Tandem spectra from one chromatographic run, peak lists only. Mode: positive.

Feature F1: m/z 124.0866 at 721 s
#ProductMz | I(rel)
83.062 | 2
124.086 | 100

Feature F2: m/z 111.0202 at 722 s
#ProductMz | I(rel)
88.006 | 95
97.011 | 100
98.005 | 82
100.015 | 62
106.013 | 99
109.016 | 27
109.036 | 15
111.021 | 24

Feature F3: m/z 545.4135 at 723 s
#ProductMz | I(rel)
99.049 | 7
137.126 | 5
164.908 | 6
208.173 | 6
233.041 | 6
519.441 | 6
527.494 | 6
543.352 | 11
543.400 | 9
545.417 | 100

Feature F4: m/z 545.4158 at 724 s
#ProductMz | I(rel)
127.041 | 3
160.984 | 3
177.995 | 3
235.134 | 4
323.181 | 3
374.334 | 4
542.536 | 7
543.395 | 16
543.468 | 4
545.413 | 100

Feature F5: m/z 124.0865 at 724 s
#ProductMz | I(rel)
83.061 | 3
124.087 | 100

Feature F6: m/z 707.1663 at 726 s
#ProductMz | I(rel)
184.073 | 12
223.064 | 10
301.061 | 10
361.025 | 10
371.098 | 10
373.104 | 12
447.119 | 8
705.464 | 9
705.499 | 11
707.171 | 100

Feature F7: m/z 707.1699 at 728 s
#ProductMz | I(rel)
223.064 | 8
224.061 | 8
355.068 | 7
359.028 | 8
371.102 | 8
372.101 | 8
447.117 | 8
704.551 | 6
705.494 | 10
707.168 | 100

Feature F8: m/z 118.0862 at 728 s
#ProductMz | I(rel)
110.982 | 15
118.086 | 100

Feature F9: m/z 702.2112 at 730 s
#ProductMz | I(rel)
149.047 | 45
223.060 | 81
285.010 | 55
297.084 | 58
299.061 | 100
355.064 | 55
371.094 | 51
373.095 | 50
429.087 | 64
445.112 | 50

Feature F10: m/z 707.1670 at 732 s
#ProductMz | I(rel)
299.067 | 9
313.271 | 7
357.058 | 7
372.108 | 8
447.292 | 7
467.807 | 9
679.467 | 7
703.536 | 11
705.506 | 11
707.162 | 100

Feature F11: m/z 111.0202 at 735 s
#ProductMz | I(rel)
79.003 | 17
91.030 | 20
97.008 | 100
98.005 | 23
100.012 | 51
106.014 | 68
107.013 | 17
109.018 | 26

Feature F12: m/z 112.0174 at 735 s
#ProductMz | I(rel)
88.004 | 66
97.009 | 100
98.009 | 18
99.004 | 19
100.014 | 41
106.015 | 69
107.013 | 16
109.018 | 83
110.014 | 14

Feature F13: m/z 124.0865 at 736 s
#ProductMz | I(rel)
116.971 | 2
124.086 | 100

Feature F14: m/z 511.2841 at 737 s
#ProductMz | I(rel)
79.054 | 5
135.116 | 8
142.938 | 100
178.883 | 6
256.264 | 5
319.258 | 13
390.011 | 7
508.335 | 8
508.542 | 14
511.283 | 34

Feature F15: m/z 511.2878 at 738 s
#ProductMz | I(rel)
142.937 | 100
214.992 | 8
232.144 | 7
238.071 | 7
314.794 | 6
369.359 | 6
418.798 | 6
493.476 | 6
508.401 | 10
511.288 | 28

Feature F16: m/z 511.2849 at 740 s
#ProductMz | I(rel)
142.939 | 100
247.100 | 7
283.267 | 7
319.253 | 8
469.262 | 7
480.390 | 6
508.391 | 6
508.544 | 10
509.602 | 10
511.286 | 39

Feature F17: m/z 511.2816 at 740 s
#ProductMz | I(rel)
142.938 | 100
144.930 | 6
339.292 | 10
461.291 | 6
508.341 | 5
508.537 | 6
508.578 | 7
509.242 | 6
509.327 | 6
509.562 | 12

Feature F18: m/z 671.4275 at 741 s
#ProductMz | I(rel)
101.070 | 7
283.036 | 10
350.740 | 8
496.340 | 7
560.476 | 6
593.769 | 7
668.500 | 9
669.418 | 10
669.518 | 15
671.427 | 100

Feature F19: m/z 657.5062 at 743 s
#ProductMz | I(rel)
166.923 | 6
185.012 | 6
233.046 | 6
283.207 | 11
337.170 | 6
445.365 | 10
495.322 | 6
654.476 | 6
655.483 | 28
657.510 | 100

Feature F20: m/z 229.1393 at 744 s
#ProductMz | I(rel)
147.092 | 8
148.078 | 11
149.067 | 9
175.151 | 7
181.962 | 7
184.885 | 11
188.135 | 11
189.107 | 9
200.104 | 6
229.140 | 100

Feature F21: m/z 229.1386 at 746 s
#ProductMz | I(rel)
145.951 | 5
149.060 | 8
150.068 | 5
184.888 | 7
186.123 | 6
194.014 | 5
211.121 | 6
213.118 | 8
217.054 | 6
229.140 | 100

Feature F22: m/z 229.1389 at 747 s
#ProductMz | I(rel)
143.114 | 7
149.089 | 8
150.071 | 6
164.967 | 9
184.850 | 10
211.118 | 10
213.228 | 8
229.141 | 100

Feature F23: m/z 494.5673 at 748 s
#ProductMz | I(rel)
161.063 | 3
205.046 | 3
211.164 | 3
242.280 | 3
352.821 | 3
356.810 | 3
404.742 | 3
453.316 | 3
492.548 | 6
494.563 | 100

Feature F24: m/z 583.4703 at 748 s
#ProductMz | I(rel)
133.040 | 5
164.919 | 6
190.906 | 5
191.146 | 4
283.224 | 4
545.504 | 4
569.484 | 5
580.631 | 5
581.442 | 20
583.467 | 100

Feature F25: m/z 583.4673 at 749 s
#ProductMz | I(rel)
164.918 | 5
189.164 | 5
264.266 | 5
277.214 | 7
282.296 | 4
474.425 | 5
483.373 | 8
581.397 | 7
581.445 | 6
583.473 | 100

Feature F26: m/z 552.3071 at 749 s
#ProductMz | I(rel)
142.937 | 100
315.083 | 6
349.197 | 6
402.748 | 7
511.289 | 46
512.291 | 17
529.310 | 6
549.364 | 7
550.388 | 9
550.626 | 14

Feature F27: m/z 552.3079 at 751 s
#ProductMz | I(rel)
142.938 | 100
144.923 | 8
160.946 | 9
171.055 | 7
471.877 | 7
511.279 | 37
512.280 | 18
529.291 | 14
530.292 | 12
550.626 | 8

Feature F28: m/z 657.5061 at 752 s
#ProductMz | I(rel)
484.380 | 5
517.393 | 5
529.503 | 5
543.404 | 5
587.430 | 4
617.382 | 5
624.174 | 5
654.520 | 7
655.500 | 27
657.513 | 100

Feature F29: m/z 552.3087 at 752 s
#ProductMz | I(rel)
139.921 | 7
142.939 | 100
145.083 | 7
160.948 | 13
511.283 | 56
512.279 | 12
529.292 | 17
532.522 | 8
550.373 | 11
550.619 | 11

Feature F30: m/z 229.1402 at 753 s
#ProductMz | I(rel)
129.978 | 5
145.954 | 12
148.089 | 5
163.960 | 5
172.091 | 5
181.973 | 4
182.113 | 8
184.890 | 14
189.113 | 6
229.138 | 100

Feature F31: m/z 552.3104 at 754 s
#ProductMz | I(rel)
142.938 | 100
160.948 | 5
511.277 | 48
512.290 | 19
513.263 | 6
529.312 | 5
530.298 | 6
531.521 | 6
549.407 | 10
550.620 | 13

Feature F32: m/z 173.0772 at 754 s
#ProductMz | I(rel)
76.880 | 7
84.048 | 9
112.077 | 6
131.061 | 8
151.933 | 6
159.104 | 6
173.077 | 100

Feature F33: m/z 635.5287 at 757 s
#ProductMz | I(rel)
255.203 | 19
279.231 | 43
515.486 | 29
525.465 | 100
526.474 | 27
543.474 | 44
632.508 | 50
633.433 | 21
633.511 | 78
635.522 | 43

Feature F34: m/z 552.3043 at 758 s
#ProductMz | I(rel)
142.937 | 100
144.937 | 8
160.948 | 12
217.263 | 8
511.207 | 10
511.279 | 79
512.286 | 21
529.295 | 13
531.513 | 12
550.631 | 8

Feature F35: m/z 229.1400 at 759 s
#ProductMz | I(rel)
145.955 | 6
164.965 | 6
168.070 | 6
173.090 | 8
175.018 | 7
186.217 | 7
186.972 | 7
186.993 | 12
205.001 | 10
229.140 | 100

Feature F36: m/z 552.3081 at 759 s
#ProductMz | I(rel)
142.938 | 100
144.945 | 7
511.278 | 78
512.287 | 13
513.279 | 7
529.289 | 16
531.507 | 11
534.494 | 7
549.421 | 8
550.625 | 19

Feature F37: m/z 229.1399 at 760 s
#ProductMz | I(rel)
134.102 | 12
147.952 | 8
148.086 | 9
149.066 | 9
161.111 | 8
163.965 | 18
167.045 | 8
173.090 | 13
186.989 | 14
229.139 | 100

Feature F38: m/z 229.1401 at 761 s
#ProductMz | I(rel)
118.966 | 7
119.977 | 19
182.956 | 6
185.889 | 6
186.027 | 5
191.119 | 7
211.122 | 5
218.900 | 10
223.944 | 9
229.139 | 100

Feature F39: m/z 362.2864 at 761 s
#ProductMz | I(rel)
106.065 | 100
107.068 | 17
117.955 | 6
184.891 | 13
218.932 | 8
219.038 | 6
333.101 | 8
340.229 | 7
342.209 | 5
362.284 | 13

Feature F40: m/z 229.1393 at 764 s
#ProductMz | I(rel)
91.976 | 5
149.108 | 9
184.888 | 12
186.980 | 13
211.126 | 9
229.141 | 100

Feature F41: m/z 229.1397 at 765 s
#ProductMz | I(rel)
145.960 | 7
148.087 | 7
154.095 | 5
165.956 | 6
184.886 | 12
186.976 | 11
190.102 | 16
201.142 | 8
227.093 | 7
229.138 | 100

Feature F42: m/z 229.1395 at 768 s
#ProductMz | I(rel)
87.976 | 2
145.941 | 2
162.996 | 3
181.970 | 2
184.886 | 15
186.980 | 3
189.097 | 7
211.136 | 7
229.140 | 100

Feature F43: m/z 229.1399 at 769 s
#ProductMz | I(rel)
136.953 | 7
155.977 | 10
170.113 | 9
171.044 | 11
181.972 | 8
183.978 | 8
185.887 | 8
187.978 | 7
188.974 | 7
229.139 | 100

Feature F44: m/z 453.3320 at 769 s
#ProductMz | I(rel)
101.073 | 6
155.008 | 6
187.036 | 49
252.130 | 9
254.952 | 8
313.270 | 6
321.075 | 6
406.799 | 10
451.238 | 13
453.329 | 100

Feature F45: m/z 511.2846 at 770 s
#ProductMz | I(rel)
87.092 | 7
142.938 | 100
193.016 | 5
195.125 | 7
337.275 | 10
472.382 | 7
508.329 | 8
508.541 | 6
509.518 | 7
509.579 | 7

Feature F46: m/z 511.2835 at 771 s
#ProductMz | I(rel)
142.938 | 100
144.935 | 15
146.025 | 7
160.946 | 10
167.149 | 6
171.087 | 6
275.284 | 6
466.335 | 6
508.542 | 10
511.282 | 20

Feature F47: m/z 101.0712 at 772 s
#ProductMz | I(rel)
100.075 | 11
100.112 | 3
100.509 | 3
101.071 | 100

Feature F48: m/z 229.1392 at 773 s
#ProductMz | I(rel)
118.957 | 5
119.977 | 12
131.056 | 4
145.958 | 6
181.976 | 6
184.888 | 15
186.984 | 10
208.909 | 4
212.116 | 4
229.139 | 100

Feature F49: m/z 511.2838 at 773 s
#ProductMz | I(rel)
142.939 | 100
160.947 | 27
255.035 | 7
508.597 | 20
509.276 | 8
509.321 | 11
509.392 | 8
509.464 | 7
509.540 | 10
511.282 | 33

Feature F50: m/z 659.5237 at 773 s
#ProductMz | I(rel)
101.074 | 6
256.178 | 6
285.242 | 7
421.269 | 8
487.410 | 8
576.465 | 6
619.397 | 9
656.488 | 12
657.519 | 61
659.526 | 100

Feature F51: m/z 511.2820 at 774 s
#ProductMz | I(rel)
142.939 | 100
160.950 | 11
247.183 | 5
273.115 | 6
361.344 | 6
379.113 | 6
445.810 | 5
495.765 | 7
509.336 | 6
511.278 | 34

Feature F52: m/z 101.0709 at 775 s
#ProductMz | I(rel)
89.898 | 2
98.008 | 13
101.071 | 100

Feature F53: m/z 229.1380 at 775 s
#ProductMz | I(rel)
120.083 | 9
131.063 | 8
142.954 | 6
148.085 | 6
149.067 | 7
160.135 | 6
184.884 | 11
187.115 | 7
229.137 | 100

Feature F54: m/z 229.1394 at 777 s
#ProductMz | I(rel)
184.887 | 14
186.084 | 9
189.112 | 8
229.141 | 100

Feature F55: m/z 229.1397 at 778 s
#ProductMz | I(rel)
90.981 | 6
124.082 | 13
148.086 | 10
153.070 | 5
184.873 | 11
186.977 | 8
211.126 | 13
229.140 | 100

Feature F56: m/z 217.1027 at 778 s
#ProductMz | I(rel)
161.106 | 14
174.956 | 8
176.100 | 8
188.116 | 10
217.104 | 100

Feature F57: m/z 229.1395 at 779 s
#ProductMz | I(rel)
119.972 | 4
148.081 | 4
163.964 | 6
164.958 | 5
169.099 | 7
182.891 | 6
184.877 | 4
184.894 | 5
186.980 | 4
229.138 | 100

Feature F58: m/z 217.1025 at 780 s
#ProductMz | I(rel)
134.073 | 84
158.955 | 100
171.991 | 84
174.942 | 60

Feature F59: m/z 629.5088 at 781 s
#ProductMz | I(rel)
99.080 | 5
371.105 | 5
611.511 | 7
626.413 | 7
626.479 | 21
626.931 | 7
627.433 | 19
627.496 | 77
627.603 | 7
629.510 | 100

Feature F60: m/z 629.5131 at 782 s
#ProductMz | I(rel)
563.213 | 7
609.436 | 5
609.478 | 6
611.505 | 13
626.436 | 6
626.490 | 22
627.431 | 33
627.500 | 100
627.620 | 5
629.511 | 86

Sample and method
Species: Mus musculus
Instrument: maXis
Preparation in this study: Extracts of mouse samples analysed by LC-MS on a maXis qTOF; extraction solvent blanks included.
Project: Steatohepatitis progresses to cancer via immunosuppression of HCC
